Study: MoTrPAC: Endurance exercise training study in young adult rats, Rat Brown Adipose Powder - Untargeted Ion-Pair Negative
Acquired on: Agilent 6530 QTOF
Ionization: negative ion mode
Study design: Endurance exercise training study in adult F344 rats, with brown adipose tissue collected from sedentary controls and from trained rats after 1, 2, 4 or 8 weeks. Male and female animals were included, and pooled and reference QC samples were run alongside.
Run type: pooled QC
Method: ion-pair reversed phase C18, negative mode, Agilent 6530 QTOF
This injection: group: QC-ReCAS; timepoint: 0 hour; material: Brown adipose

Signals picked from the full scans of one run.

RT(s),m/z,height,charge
214,267.935,3.7e3,-
214,429.949,3.6e3,-
214,435.965,3.2e3,-
214,251.974,2.7e3,-
214,510.936,2.5e3,-
214,680.960,2.1e3,-
214,658.935,1.9e3,-
215,291.989,6.9e3,-
215,349.077,5.1e3,-
215,443.035,4.4e3,-
215,440.968,2.9e3,-
215,431.080,2.2e3,-
216,425.063,4.5e3,-
216,535.155,4.0e3,-
216,529.924,3.8e3,-
216,511.951,2.9e3,-
216,507.066,2.7e3,-
216,396.873,1.8e3,-
216,517.963,1.8e3,-
217,534.924,3.0e3,-
217,465.016,2.4e3,-
217,176.988,2.1e3,-
217,611.921,2.1e3,-
217,270.943,2.0e3,-
217,450.921,2.0e3,-
217,640.966,1.8e3,-
217,413.984,1.8e3,-
218,365.919,4.0e3,-
218,447.921,3.6e3,-
218,410.938,3.1e3,-
218,440.028,2.7e3,-
218,406.992,2.3e3,-
218,455.994,2.0e3,-
219,249.978,4.8e3,-
219,383.014,3.2e3,-
220,199.851,2.5e3,-
220,134.895,2.1e3,-
221,343.990,2.1e3,-
222,244.014,2.5e3,-
223,320.098,3.8e3,-
223,147.050,3.1e3,-
223,359.045,2.6e3,-
223,151.063,2.5e3,-
223,725.035,2.5e3,-
223,540.036,2.1e3,-
224,353.028,5.4e3,-
224,515.046,4.5e3,1
224,537.028,2.7e3,-
224,678.065,2.2e3,-
225,349.019,8.1e3,-
225,346.011,7.9e3,1
225,132.924,3.8e3,-
225,215.961,3.8e3,-
225,115.921,2.4e3,-
225,722.028,2.1e3,-
225,201.982,2.0e3,-
225,227.961,1.9e3,-
226,337.063,5.2e3,1
226,168.028,3.7e3,-
226,522.063,3.6e3,1
226,500.081,2.5e3,-
226,700.046,2.4e3,1
227,414.127,4.5e3,1
227,371.001,4.1e3,-
227,102.056,3.6e3,-
227,351.016,3.5e3,-
227,214.989,2.2e3,-
228,368.000,2.2e3,-
228,258.980,2.0e3,-
228,326.018,1.9e3,-
229,366.999,2.9e3,-
229,436.108,2.7e3,-
229,261.987,2.6e3,-
229,385.009,2.2e3,-
229,425.992,1.9e3,-
230,117.929,3.4e3,-
231,443.035,3.8e3,-
231,134.895,3.7e3,-
231,349.077,2.9e3,-
231,114.935,2.4e3,-
231,425.062,2.2e3,-
231,440.027,2.1e3,-
231,383.014,2.0e3,-
232,216.854,4.8e3,-
232,410.939,3.0e3,-
232,445.031,2.2e3,-
233,494.937,2.4e3,-
235,558.959,2.2e3,-
235,532.921,2.1e3,-
235,638.969,2.0e3,-
235,525.902,2.0e3,-
235,522.971,2.0e3,-
235,414.928,1.9e3,-
236,422.997,4.3e3,-
236,434.951,3.8e3,-
236,435.966,3.8e3,-
236,400.981,3.1e3,-
236,234.865,1.8e3,-
237,529.924,4.8e3,-
237,368.923,2.4e3,-
237,598.957,2.4e3,-
237,374.923,1.8e3,-
238,516.955,4.7e3,-
238,628.876,1.8e3,-
239,480.985,4.9e3,-
239,130.944,4.8e3,-
239,576.939,2.9e3,-
239,538.997,2.8e3,-
239,534.922,2.5e3,-
239,562.985,1.9e3,-
240,374.992,6.7e3,-
240,340.994,4.3e3,-
240,232.870,3.6e3,-
240,416.980,3.6e3,-
240,518.956,2.3e3,-
240,449.915,2.3e3,-
240,296.900,2.1e3,-
240,573.967,2.1e3,-
240,349.939,1.8e3,-
240,422.932,1.8e3,-
241,398.982,6.9e3,-
241,498.983,4.1e3,-
241,511.952,3.8e3,-
241,463.012,3.4e3,-
241,574.949,3.3e3,-
241,118.926,2.9e3,-
241,687.913,2.2e3,-
241,431.943,2.2e3,-
241,774.926,2.0e3,-
242,318.975,2.9e3,-
242,531.919,2.4e3,-
242,413.984,2.1e3,-
242,462.926,1.9e3,-
242,517.965,1.8e3,-
243,474.968,5.9e3,-
243,966.001,5.7e3,-
243,1122.960,5.2e3,-
243,492.945,2.4e3,-
243,592.940,2.3e3,-
243,656.952,2.2e3,-
243,536.921,1.8e3,-
243,650.927,1.8e3,-
244,429.949,4.9e3,-
244,347.947,4.1e3,-
244,510.935,2.5e3,-
244,552.888,1.8e3,-
245,392.965,5.2e3,-
245,504.999,2.7e3,-
245,553.936,1.9e3,-
245,735.918,1.8e3,-
246,381.009,5.7e3,-
246,159.940,3.9e3,-
246,232.975,3.1e3,-
246,394.961,2.8e3,-
246,334.977,2.6e3,-
246,605.909,2.3e3,-
246,491.964,2.2e3,-
246,436.953,2.2e3,-
246,607.901,2.1e3,-
246,658.941,2.1e3,-
246,732.932,1.9e3,-
246,305.024,1.9e3,-
246,593.950,1.9e3,-
247,482.982,2.5e3,-
247,455.994,2.4e3,-
247,674.944,2.1e3,-
247,744.927,1.9e3,-
248,531.980,2.3e3,-
248,440.969,2.0e3,-
248,289.882,1.9e3,-
249,267.935,4.8e3,-
249,632.956,2.1e3,-
250,611.926,2.4e3,-
250,390.964,2.1e3,-
250,374.926,1.8e3,-
251,456.995,3.5e3,-
251,534.927,2.4e3,-
251,251.974,2.3e3,-
251,365.067,2.2e3,-
251,638.973,2.1e3,-
251,447.069,1.8e3,-
252,316.979,6.5e3,-
252,556.971,4.3e3,1
252,447.921,3.9e3,-
252,368.923,2.7e3,-
252,353.963,2.5e3,-
252,218.007,2.4e3,-
252,580.985,2.3e3,-
252,593.953,2.0e3,-
252,507.927,1.9e3,-
253,390.859,2.1e3,-
253,605.915,2.0e3,-
254,314.872,2.1e3,-
255,124.008,5.0e3,-
255,282.085,1.8e3,-
256,199.852,2.9e3,-
256,462.971,2.2e3,-
257,229.998,4.2e3,-
257,386.988,2.1e3,-
258,132.030,7.7e3,-
